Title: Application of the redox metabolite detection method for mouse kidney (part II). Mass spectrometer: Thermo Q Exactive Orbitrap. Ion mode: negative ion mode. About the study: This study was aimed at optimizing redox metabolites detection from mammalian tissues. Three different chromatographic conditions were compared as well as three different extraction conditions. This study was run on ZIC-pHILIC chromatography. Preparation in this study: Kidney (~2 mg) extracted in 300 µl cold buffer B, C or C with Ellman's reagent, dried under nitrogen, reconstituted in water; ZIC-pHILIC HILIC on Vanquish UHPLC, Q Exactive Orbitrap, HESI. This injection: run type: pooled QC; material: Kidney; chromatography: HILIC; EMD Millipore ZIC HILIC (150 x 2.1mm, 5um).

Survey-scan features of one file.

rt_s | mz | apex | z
586 | 429.105 | 1.2e6 | 1
587 | 214.049 | 5.1e7 | 1
588 | 251.024 | 1.6e6 | 2
590 | 503.055 | 2.0e7 | 1
590 | 304.061 | 1.1e7 | 1
590 | 558.066 | 5.9e6 | 1
591 | 481.040 | 5.9e6 | 2
591 | 132.030 | 5.2e7 | 1
591 | 153.997 | 1.0e7 | 1
591 | 244.059 | 9.5e6 | 1
591 | 182.059 | 6.0e6 | 1
591 | 381.543 | 3.8e6 | 2
591 | 320.357 | 2.2e6 | 3
591 | 87.009 | 2.1e6 | -
591 | 386.063 | 1.0e6 | 1
593 | 134.047 | 1.1e6 | -
594 | 446.034 | 2.1e6 | 1
594 | 304.045 | 1.6e6 | 1
594 | 78.959 | 1.3e6 | -
596 | 394.966 | 1.4e6 | -
597 | 171.007 | 4.1e7 | 1
597 | 343.021 | 3.1e6 | 1
598 | 363.034 | 9.1e6 | 1
598 | 381.045 | 3.0e6 | -
599 | 111.009 | 1.8e6 | -
599 | 78.959 | 1.1e6 | -
600 | 229.012 | 4.0e6 | 1
600 | 394.966 | 1.5e6 | 1
602 | 426.023 | 1.5e7 | 1
602 | 101.024 | 1.5e6 | -
602 | 273.038 | 1.4e6 | 1
604 | 117.019 | 2.8e7 | 1
604 | 99.009 | 2.3e6 | -
604 | 73.030 | 1.3e6 | -
604 | 408.047 | 1.2e6 | -
607 | 323.029 | 9.1e6 | 1
607 | 409.044 | 4.8e6 | 1
607 | 391.033 | 2.9e6 | 1
607 | 298.070 | 2.5e6 | 1
607 | 427.054 | 2.1e6 | 1
607 | 165.041 | 2.1e6 | -
608 | 515.056 | 1.0e6 | -
609 | 147.030 | 3.3e7 | 1
609 | 606.075 | 8.2e6 | 1
609 | 203.067 | 1.4e6 | 1
610 | 383.047 | 6.6e6 | 1
610 | 274.104 | 3.2e6 | 1
610 | 302.534 | 2.3e6 | 1
611 | 191.020 | 4.2e7 | 1
611 | 129.019 | 2.2e7 | 1
611 | 209.030 | 8.5e6 | -
611 | 401.058 | 6.8e6 | 1
611 | 87.009 | 6.1e6 | 1
611 | 487.100 | 3.0e6 | 1
611 | 419.068 | 2.7e6 | 1
611 | 361.018 | 2.6e6 | 1
611 | 85.030 | 1.5e6 | 1
611 | 168.991 | 1.1e6 | -
615 | 317.111 | 1.0e6 | 1
617 | 460.115 | 2.3e6 | 1
617 | 163.025 | 2.3e6 | 1
617 | 253.050 | 1.8e6 | 1
617 | 75.009 | 1.3e6 | -
622 | 105.019 | 1.8e6 | -
624 | 347.040 | 1.5e7 | 1
624 | 239.017 | 1.3e6 | 1
624 | 173.016 | 1.1e6 | 2
630 | 140.012 | 2.7e7 | -
630 | 105.019 | 5.2e6 | 1
630 | 78.959 | 3.5e6 | -
630 | 229.012 | 1.9e6 | 1
630 | 177.004 | 1.5e6 | 1
630 | 445.017 | 1.2e6 | 1
635 | 237.989 | 6.2e6 | 1
635 | 260.125 | 2.5e6 | 1
635 | 193.035 | 2.4e6 | -
637 | 96.970 | 4.3e7 | -
637 | 194.947 | 1.9e7 | -
637 | 176.936 | 9.5e6 | -
637 | 292.924 | 3.4e6 | -
637 | 115.004 | 3.1e6 | 1
637 | 322.045 | 1.0e6 | 1
639 | 133.014 | 3.5e7 | 1
639 | 259.022 | 3.3e6 | 1
639 | 357.000 | 1.1e6 | 1
641 | 349.022 | 1.7e6 | 1
642 | 407.028 | 1.0e6 | 1
643 | 425.039 | 1.2e6 | -
646 | 629.137 | 1.2e6 | 1
647 | 288.120 | 1.5e6 | 1
650 | 152.986 | 2.1e6 | -
650 | 277.033 | 1.3e6 | 1
652 | 423.023 | 7.7e7 | 1
652 | 422.027 | 1.8e7 | -
652 | 289.033 | 2.1e6 | -
652 | 255.075 | 1.3e6 | 1
654 | 135.030 | 1.3e8 | 1
654 | 179.056 | 4.8e7 | 1
654 | 207.015 | 4.3e7 | 1
654 | 387.118 | 3.8e6 | 1
654 | 445.053 | 3.8e6 | 1
654 | 161.046 | 1.7e6 | 1
654 | 395.064 | 1.5e6 | -
654 | 228.997 | 1.0e6 | 1
655 | 415.037 | 2.4e6 | 1
656 | 505.989 | 1.1e6 | 1
659 | 565.049 | 4.9e6 | 1
666 | 393.010 | 1.0e6 | -
669 | 362.051 | 1.4e7 | 1
669 | 356.099 | 7.3e6 | 1
674 | 742.072 | 2.2e6 | 1
674 | 309.507 | 1.4e6 | 1
676 | 184.986 | 2.6e6 | 1
678 | 259.022 | 1.7e6 | 1
680 | 425.081 | 7.1e6 | 1
680 | 118.999 | 1.2e6 | -
682 | 275.088 | 6.6e6 | 1
684 | 241.060 | 1.9e7 | 1
684 | 94.981 | 5.7e6 | -
687 | 168.981 | 1.6e6 | 1
691 | 146.046 | 3.2e6 | 1
691 | 309.088 | 2.1e6 | 1
691 | 190.036 | 1.3e6 | 1
693 | 88.988 | 6.9e6 | -
695 | 165.041 | 1.5e6 | 1
695 | 209.030 | 1.4e6 | -
702 | 88.988 | 1.1e7 | -
702 | 254.982 | 2.8e6 | 1
702 | 288.950 | 1.4e6 | -
702 | 210.972 | 1.1e6 | -
708 | 305.069 | 1.6e6 | 2
709 | 611.147 | 3.8e6 | 1
713 | 96.960 | 5.7e6 | -
715 | 194.928 | 1.0e6 | -
719 | 191.020 | 1.3e7 | 1
721 | 205.035 | 1.2e6 | -
721 | 108.004 | 1.2e6 | -
724 | 175.025 | 1.3e7 | 1
724 | 157.014 | 1.6e6 | 1
728 | 155.000 | 1.3e6 | -
730 | 152.989 | 6.1e6 | 1
730 | 122.991 | 1.6e6 | -
730 | 197.977 | 1.6e6 | -
732 | 197.987 | 2.5e8 | 1
732 | 153.997 | 2.1e7 | -
732 | 106.996 | 5.9e6 | 1
732 | 123.999 | 3.4e6 | 1
732 | 108.004 | 1.9e6 | 1
734 | 198.986 | 1.3e6 | -
739 | 106.996 | 5.4e6 | -
743 | 129.019 | 1.3e6 | -
750 | 94.981 | 5.2e6 | -
760 | 94.981 | 4.7e6 | -
760 | 198.004 | 1.1e6 | 1
763 | 129.019 | 2.1e6 | 1
763 | 173.009 | 1.1e6 | 1
767 | 579.028 | 5.3e6 | 1
787 | 94.981 | 4.8e6 | -
804 | 94.981 | 5.1e6 | -
804 | 175.025 | 3.6e6 | -
811 | 94.981 | 4.7e6 | -
830 | 94.981 | 5.1e6 | -
830 | 172.958 | 2.3e6 | -
830 | 175.025 | 1.8e6 | -
830 | 116.929 | 1.6e6 | -
844 | 145.098 | 1.2e6 | -
853 | 94.981 | 4.8e6 | -
865 | 195.906 | 1.3e6 | 1
874 | 272.883 | 1.4e6 | -
878 | 117.929 | 1.2e6 | -
883 | 94.981 | 4.4e6 | -
884 | 116.929 | 1.1e7 | -
884 | 194.906 | 8.7e6 | -
887 | 173.104 | 2.8e6 | -
892 | 117.929 | 1.2e6 | -
912 | 117.929 | 1.0e6 | -
938 | 117.929 | 1.0e6 | -
951 | 94.981 | 4.1e6 | -
993 | 116.929 | 6.6e6 | -
1029 | 94.981 | 3.8e6 | -
1064 | 84.009 | 1.0e6 | 1
1103 | 94.981 | 3.7e6 | -
1127 | 100.986 | 1.0e6 | -
1139 | 100.986 | 1.2e6 | -
1149 | 94.981 | 3.4e6 | -
1164 | 100.986 | 1.3e7 | -
1166 | 116.929 | 1.8e6 | -
1169 | 347.886 | 1.8e6 | -
1173 | 612.799 | 1.5e6 | -
1176 | 100.986 | 1.7e7 | -
1179 | 334.896 | 3.9e6 | 1
1179 | 367.882 | 1.6e6 | -
1181 | 206.950 | 4.9e6 | 1
1181 | 294.904 | 3.7e6 | -
1181 | 162.960 | 3.6e6 | -
1181 | 184.968 | 2.9e6 | -
1181 | 312.914 | 1.2e6 | -
1181 | 268.924 | 1.1e6 | -
1182 | 188.939 | 1.2e7 | -
1184 | 122.968 | 1.7e7 | 1
1184 | 400.868 | 4.6e6 | -
1184 | 144.975 | 3.1e6 | -
1184 | 440.861 | 1.7e6 | -
1184 | 824.729 | 1.2e6 | -
1184 | 506.832 | 1.0e6 | -
1185 | 140.978 | 7.0e6 | 1
1185 | 166.957 | 2.4e6 | -
1187 | 228.932 | 9.8e6 | -
1199 | 116.928 | 1.6e6 | -
1204 | 116.960 | 5.6e6 | -
1204 | 72.970 | 1.4e6 | -
1206 | 244.906 | 1.2e6 | -
1206 | 94.981 | 3.4e6 | -
1206 | 204.913 | 2.6e6 | -
1209 | 138.942 | 2.7e6 | 1
1209 | 260.880 | 1.0e6 | 1
1212 | 116.960 | 1.3e7 | -
1215 | 220.887 | 2.4e6 | -
1215 | 72.970 | 4.0e6 | -
1221 | 118.958 | 1.4e6 | -
1222 | 154.916 | 3.3e6 | -
1222 | 138.942 | 1.9e6 | -
1230 | 118.958 | 1.6e6 | -
1236 | 116.960 | 2.2e7 | 1
1236 | 160.949 | 7.8e6 | -
1236 | 72.970 | 5.8e6 | -
1236 | 154.916 | 4.2e6 | 1
1236 | 198.905 | 2.8e6 | 1
1237 | 236.861 | 5.7e6 | 1
1237 | 292.828 | 1.4e6 | -
1237 | 336.818 | 1.2e6 | -
1245 | 100.986 | 1.0e6 | -
1248 | 94.981 | 3.1e6 | -
1248 | 118.958 | 1.0e6 | -
